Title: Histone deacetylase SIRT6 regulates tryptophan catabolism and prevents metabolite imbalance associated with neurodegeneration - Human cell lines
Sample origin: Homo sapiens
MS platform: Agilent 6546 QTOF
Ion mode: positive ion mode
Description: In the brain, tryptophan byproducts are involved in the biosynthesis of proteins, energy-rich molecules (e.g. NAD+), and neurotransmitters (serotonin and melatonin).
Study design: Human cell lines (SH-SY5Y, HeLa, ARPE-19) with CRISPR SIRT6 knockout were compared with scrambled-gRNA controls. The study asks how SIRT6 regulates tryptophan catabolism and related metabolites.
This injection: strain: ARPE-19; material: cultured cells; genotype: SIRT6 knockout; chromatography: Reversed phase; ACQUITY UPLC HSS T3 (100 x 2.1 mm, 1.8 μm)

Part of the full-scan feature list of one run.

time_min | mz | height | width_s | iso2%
7.72 | 381.180 | 2.7e4 | 5 | -
7.72 | 425.275 | 2.6e4 | 9 | -
7.72 | 160.097 | 2.5e4 | 5 | -
7.72 | 445.493 | 2.3e4 | 5 | -
7.72 | 302.150 | 2.1e4 | 10 | -
7.72 | 863.891 | 2.1e4 | 20 | -
7.72 | 282.113 | 2.0e4 | 5 | -
7.74 | 525.287 | 1.6e5 | 5 | -
7.74 | 243.134 | 7.4e4 | 5 | -
7.74 | 401.275 | 6.3e4 | 5 | -
7.74 | 520.332 | 5.2e4 | 4 | -
7.74 | 280.154 | 4.4e4 | 5 | -
7.74 | 495.240 | 3.6e4 | 6 | -
7.74 | 167.013 | 3.2e4 | 185 | -
7.74 | 267.131 | 3.1e4 | 5 | -
7.74 | 265.114 | 2.2e4 | 5 | -
7.74 | 162.112 | 2.1e4 | 56 | -
7.76 | 229.104 | 1.2e5 | 6 | -
7.76 | 289.100 | 7.9e4 | 5 | -
7.76 | 220.063 | 4.7e4 | 9 | -
7.76 | 414.224 | 3.5e4 | 5 | -
7.76 | 360.212 | 2.7e4 | 6 | -
7.76 | 65.013 | 2.6e4 | 54 | -
7.78 | 274.110 | 1.3e5 | 5 | -
7.78 | 334.222 | 5.1e4 | 5 | -
7.78 | 209.078 | 4.0e4 | 6 | -
7.78 | 213.110 | 2.4e4 | 5 | -
7.78 | 204.123 | 1.9e4 | 50 | -
7.80 | 302.196 | 8.3e4 | 9 | -
7.80 | 241.109 | 5.9e4 | 8 | -
7.80 | 251.089 | 4.3e4 | 6 | -
7.80 | 609.308 | 3.2e4 | 6 | -
7.80 | 264.196 | 2.9e4 | 5 | -
7.80 | 125.986 | 2.8e4 | 64 | -
7.80 | 302.207 | 2.4e4 | 10 | -
7.82 | 119.089 | 5.0e4 | 59 | -
7.82 | 321.987 | 4.5e4 | 56 | -
7.82 | 491.730 | 2.2e4 | 5 | -
7.82 | 104.107 | 2.2e4 | 23 | -
7.82 | 285.278 | 2.0e4 | 64 | -
7.84 | 136.075 | 1.3e5 | 5 | -
7.84 | 258.115 | 1.1e5 | 11 | -
7.84 | 569.313 | 1.0e5 | 6 | -
7.84 | 398.819 | 4.0e4 | 6 | -
7.84 | 564.358 | 3.2e4 | 5 | -
7.84 | 239.089 | 3.2e4 | 6 | -
7.84 | 158.962 | 2.9e4 | 24 | -
7.84 | 304.211 | 2.9e4 | 5 | -
7.84 | 539.266 | 2.8e4 | 6 | -
7.84 | 374.228 | 2.6e4 | 9 | -
7.84 | 359.228 | 2.2e4 | 9 | -
7.84 | 332.217 | 2.1e4 | 6 | -
7.84 | 133.105 | 2.1e4 | 53 | -
7.86 | 89.507 | 1.4e5 | 66 | -
7.86 | 606.919 | 9.9e4 | 58 | 5
7.86 | 475.325 | 8.6e4 | 5 | -
7.86 | 73.532 | 7.0e4 | 59 | -
7.86 | 61.007 | 5.3e4 | 129 | -
7.86 | 173.165 | 4.9e4 | 5 | -
7.86 | 83.060 | 2.0e4 | 53 | -
7.86 | 172.956 | 1.9e4 | 51 | -
7.88 | 584.501 | 3.5e4 | 5 | -
7.88 | 156.042 | 3.3e4 | 19 | -
7.88 | 584.700 | 3.1e4 | 5 | -
7.88 | 584.299 | 2.2e4 | 6 | -
7.88 | 423.498 | 2.0e4 | 6 | -
7.88 | 584.901 | 1.9e4 | 5 | -
7.90 | 653.335 | 2.6e4 | 5 | -
7.90 | 101.059 | 2.5e4 | 10 | -
7.90 | 239.237 | 2.5e4 | 125 | -
7.90 | 253.141 | 2.3e4 | 13 | -
7.90 | 194.117 | 2.1e4 | 20 | -
7.90 | 259.151 | 2.1e4 | 5 | -
7.92 | 196.094 | 1.1e5 | 5 | -
7.92 | 160.097 | 5.1e4 | 5 | -
7.92 | 197.078 | 3.9e4 | 6 | -
7.92 | 128.107 | 2.8e4 | 10 | -
7.95 | 819.147 | 1.1e5 | 8 | -
7.95 | 819.247 | 9.3e4 | 8 | -
7.95 | 818.947 | 9.2e4 | 8 | -
7.95 | 744.771 | 8.5e4 | 8 | -
7.95 | 744.680 | 8.4e4 | 8 | -
7.95 | 744.589 | 7.6e4 | 8 | -
7.95 | 613.339 | 5.5e4 | 5 | -
7.95 | 744.953 | 5.4e4 | 8 | -
7.95 | 318.164 | 4.3e4 | 5 | -
7.95 | 819.448 | 4.2e4 | 6 | -
7.95 | 745.044 | 3.3e4 | 8 | -
7.95 | 682.791 | 3.0e4 | 6 | -
7.95 | 745.135 | 2.7e4 | 6 | -
7.95 | 909.607 | 2.5e4 | 6 | -
7.95 | 744.406 | 2.4e4 | 6 | -
7.95 | 253.104 | 2.0e4 | 6 | -
7.97 | 210.110 | 1.1e5 | 5 | -
7.97 | 952.520 | 1.0e5 | 8 | -
7.97 | 819.047 | 1.0e5 | 8 | -
7.97 | 714.726 | 9.8e4 | 8 | -
7.97 | 857.269 | 9.4e4 | 8 | -
7.97 | 909.828 | 8.0e4 | 8 | -
7.97 | 744.862 | 7.7e4 | 8 | -
